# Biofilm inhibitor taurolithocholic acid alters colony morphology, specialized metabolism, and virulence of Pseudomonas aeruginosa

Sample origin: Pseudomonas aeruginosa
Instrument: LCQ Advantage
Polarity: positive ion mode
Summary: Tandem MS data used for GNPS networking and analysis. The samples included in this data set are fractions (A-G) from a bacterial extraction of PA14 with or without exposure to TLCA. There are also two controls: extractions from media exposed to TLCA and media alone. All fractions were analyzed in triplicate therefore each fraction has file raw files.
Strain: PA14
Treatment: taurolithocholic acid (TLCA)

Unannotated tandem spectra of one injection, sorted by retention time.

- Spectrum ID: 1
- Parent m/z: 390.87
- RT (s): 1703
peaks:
111.79 ... 1.3; 112.62 ... 3.7; 148.38 ... 1.2;
149.04 ... 100.0; 162.97 ... 18.7; 166.04 ... 2.2;
166.77 ... 62.2; 180.79 ... 20.2; 194.73 ... 1.7;
257.42 ... 1.0; 259.39 ... 2.7; 260.56 ... 21.0;
277.83 ... 1.7; 278.74 ... 80.3

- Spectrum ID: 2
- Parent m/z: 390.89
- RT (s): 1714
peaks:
112.65 ... 5.4; 149.03 ... 100.0; 149.99 ... 1.6;
163.02 ... 15.0; 166.80 ... 73.1; 180.75 ... 21.6;
198.48 ... 2.0; 260.44 ... 18.7; 277.77 ... 1.0;
278.76 ... 84.5

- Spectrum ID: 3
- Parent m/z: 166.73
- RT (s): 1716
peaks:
70.86 ... 18.6; 92.79 ... 13.1; 94.93 ... 15.0;
106.61 ... 49.8; 121.05 ... 11.9; 121.88 ... 11.7;
130.99 ... 10.6; 138.93 ... 9.3; 148.01 ... 42.9;
148.74 ... 100.0; 161.51 ... 21.8

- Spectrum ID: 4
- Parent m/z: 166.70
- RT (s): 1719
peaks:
108.82 ... 100.0; 120.62 ... 20.6; 132.86 ... 28.9;
139.06 ... 54.2; 148.83 ... 84.8

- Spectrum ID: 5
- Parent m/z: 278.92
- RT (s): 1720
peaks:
112.89 ... 1.6; 149.09 ... 14.6; 162.88 ... 11.5;
166.79 ... 3.1; 180.37 ... 4.7; 197.58 ... 5.3;
204.60 ... 100.0; 216.91 ... 4.0; 233.94 ... 1.2;
234.66 ... 6.3; 245.57 ... 2.4; 260.95 ... 9.1

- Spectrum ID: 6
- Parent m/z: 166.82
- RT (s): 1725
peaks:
92.90 ... 10.8; 94.73 ... 21.2; 109.02 ... 9.9;
124.04 ... 66.2; 133.67 ... 9.7; 148.85 ... 100.0;
162.54 ... 43.0

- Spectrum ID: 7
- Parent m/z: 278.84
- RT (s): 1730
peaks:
148.94 ... 60.8; 163.14 ... 8.5; 166.67 ... 23.7;
176.09 ... 2.7; 180.75 ... 12.6; 202.57 ... 14.9;
204.66 ... 100.0; 222.64 ... 8.6; 232.81 ... 2.4

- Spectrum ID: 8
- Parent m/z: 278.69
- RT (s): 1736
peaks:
137.20 ... 10.1; 148.53 ... 4.2; 149.23 ... 29.3;
162.96 ... 7.2; 163.94 ... 5.4; 166.83 ... 5.6;
180.55 ... 4.1; 190.90 ... 3.3; 194.73 ... 5.0;
201.82 ... 5.2; 204.70 ... 100.0; 207.13 ... 7.2;
243.30 ... 6.9; 247.34 ... 3.5

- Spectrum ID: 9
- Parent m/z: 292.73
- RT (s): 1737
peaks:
148.92 ... 23.6; 161.43 ... 4.6; 163.03 ... 72.8;
180.76 ... 100.0; 236.77 ... 1.3; 260.96 ... 4.3

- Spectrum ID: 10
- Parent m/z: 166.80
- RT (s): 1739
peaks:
106.84 ... 19.8; 108.94 ... 21.4; 136.76 ... 41.3;
148.96 ... 100.0

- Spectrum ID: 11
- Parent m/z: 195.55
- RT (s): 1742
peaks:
92.14 ... 66.0; 98.82 ... 59.8; 123.02 ... 69.4;
133.01 ... 50.9; 134.70 ... 32.9; 136.69 ... 100.0;
138.26 ... 40.1; 152.87 ... 11.8; 163.00 ... 47.3;
178.03 ... 40.3

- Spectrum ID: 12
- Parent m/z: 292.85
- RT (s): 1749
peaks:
112.69 ... 3.7; 149.15 ... 12.9; 162.97 ... 100.0;
163.63 ... 2.4; 180.68 ... 99.1; 181.51 ... 3.9;
194.17 ... 4.1; 212.96 ... 3.3; 233.84 ... 1.4;
274.83 ... 3.4

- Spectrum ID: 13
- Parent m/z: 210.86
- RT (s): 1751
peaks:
93.13 ... 15.1; 106.97 ... 4.9; 109.04 ... 4.8;
112.74 ... 4.2; 119.27 ... 3.3; 125.96 ... 6.7;
148.91 ... 100.0; 151.08 ... 5.4; 153.21 ... 7.3;
166.70 ... 5.2; 174.96 ... 27.1; 175.71 ... 3.3;
192.33 ... 19.7; 193.25 ... 9.4

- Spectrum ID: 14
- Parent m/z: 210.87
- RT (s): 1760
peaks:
98.84 ... 6.1; 108.84 ... 11.8; 110.39 ... 6.4;
114.72 ... 2.8; 136.63 ... 5.1; 148.93 ... 100.0;
150.70 ... 5.4; 157.16 ... 4.8; 165.02 ... 12.1;
169.02 ... 2.7; 174.88 ... 4.2; 191.86 ... 6.6;
192.82 ... 8.4; 195.73 ... 2.0

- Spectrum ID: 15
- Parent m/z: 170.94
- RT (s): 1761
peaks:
94.78 ... 16.5; 100.90 ... 6.9; 108.59 ... 9.0;
110.29 ... 11.8; 114.22 ... 2.6; 121.11 ... 17.3;
124.98 ... 7.4; 133.78 ... 2.2; 134.51 ... 9.3;
139.00 ... 10.8; 152.80 ... 100.0; 166.96 ... 7.7

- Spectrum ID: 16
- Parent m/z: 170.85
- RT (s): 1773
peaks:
82.71 ... 5.0; 92.92 ... 18.2; 97.06 ... 12.7;
107.07 ... 3.2; 112.65 ... 11.9; 124.84 ... 28.1;
128.40 ... 2.4; 134.98 ... 5.7; 141.07 ... 7.8;
142.93 ... 19.5; 152.61 ... 100.0

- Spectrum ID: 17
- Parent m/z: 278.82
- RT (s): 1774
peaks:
144.60 ... 5.5; 149.03 ... 31.4; 166.72 ... 31.4;
202.25 ... 4.3; 204.61 ... 100.0; 216.77 ... 2.3;
218.35 ... 2.1; 229.23 ... 11.0; 249.46 ... 5.9;
251.01 ... 9.5; 252.46 ... 5.4

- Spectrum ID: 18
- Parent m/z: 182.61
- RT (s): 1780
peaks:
70.46 ... 5.5; 90.78 ... 16.2; 104.92 ... 35.5;
108.96 ... 21.5; 119.88 ... 3.7; 123.00 ... 34.4;
124.75 ... 13.2; 136.74 ... 31.8; 146.20 ... 18.6;
146.96 ... 6.6; 149.86 ... 17.3; 150.83 ... 14.3;
154.83 ... 19.8; 164.86 ... 100.0

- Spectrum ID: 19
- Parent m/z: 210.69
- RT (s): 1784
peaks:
70.78 ... 4.4; 95.02 ... 3.8; 128.62 ... 5.5;
134.82 ... 8.1; 140.95 ... 7.3; 148.97 ... 100.0;
150.28 ... 4.3; 166.82 ... 3.2; 168.90 ... 6.8;
177.98 ... 15.8; 191.84 ... 4.9; 192.81 ... 11.2

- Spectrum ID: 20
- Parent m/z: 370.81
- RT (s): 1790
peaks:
146.92 ... 76.9; 258.72 ... 36.9; 283.11 ... 32.5;
299.02 ... 10.2; 354.62 ... 100.0

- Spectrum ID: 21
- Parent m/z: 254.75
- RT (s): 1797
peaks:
81.06 ... 11.0; 96.75 ... 2.6; 123.06 ... 5.5;
137.37 ... 9.8; 195.06 ... 19.0; 207.70 ... 2.5;
222.75 ... 4.5; 225.24 ... 7.1; 235.79 ... 26.4;
237.00 ... 100.0

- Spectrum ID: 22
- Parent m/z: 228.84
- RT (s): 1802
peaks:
112.80 ... 35.0; 172.79 ... 63.0; 182.77 ... 60.7;
184.19 ... 33.4; 191.50 ... 47.1; 192.79 ... 5.5;
199.00 ... 100.0; 211.04 ... 25.1; 228.69 ... 19.3
